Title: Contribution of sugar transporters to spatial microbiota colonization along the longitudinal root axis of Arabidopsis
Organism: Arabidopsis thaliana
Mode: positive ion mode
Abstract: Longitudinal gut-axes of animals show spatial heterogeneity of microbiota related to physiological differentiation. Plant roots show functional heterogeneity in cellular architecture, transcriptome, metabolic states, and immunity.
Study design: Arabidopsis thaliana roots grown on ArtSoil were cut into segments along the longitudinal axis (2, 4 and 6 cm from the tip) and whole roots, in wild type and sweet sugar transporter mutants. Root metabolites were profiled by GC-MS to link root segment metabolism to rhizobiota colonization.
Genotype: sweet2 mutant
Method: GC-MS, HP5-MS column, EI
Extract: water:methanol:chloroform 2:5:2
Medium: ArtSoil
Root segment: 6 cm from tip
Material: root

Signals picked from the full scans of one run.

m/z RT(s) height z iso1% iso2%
110.0 588 1.3e3 - - -
240.0 588 2.9e3 1 25 -
355.0 588 2.6e3 - - -
221.1 589 9.1e3 1 25 12
267.0 589 2.6e3 - - -
234.1 589 2.5e3 1 28 -
116.0 589 1.9e3 - - -
443.1 589 1.6e3 - - -
117.1 589 9.9e3 1 14 -
281.0 589 4.2e3 1 32 -
306.1 589 4.2e3 1 30 17
143.0 589 3.1e3 - - -
233.1 589 1.9e3 - - -
103.0 589 3.1e3 - - -
112.0 589 1.3e3 - - -
111.1 590 5.3e3 - - -
146.1 590 2.9e3 - - -
303.1 590 2.1e3 - - -
95.0 590 2.1e3 - - -
185.0 590 1.5e3 - - -
70.0 590 1.4e3 - - -
219.0 590 2.2e3 - - -
275.1 590 1.4e3 - - -
401.0 591 1.9e3 1 35 -
129.0 594 1.0e4 - - -
230.0 594 2.6e3 - - -
217.1 594 1.5e3 - - -
115.9 594 1.3e3 - - -
100.1 594 1.0e4 - - -
131.0 594 9.3e3 - - -
293.1 594 7.3e3 - - -
130.0 594 7.2e3 - - -
203.1 594 7.0e3 - - -
133.0 594 6.4e3 - - -
202.1 594 6.3e3 - - -
320.1 594 4.7e3 - - -
132.0 594 4.4e3 - - -
102.0 594 3.8e3 - - -
204.0 594 3.7e3 - - -
114.0 594 3.2e3 - - -
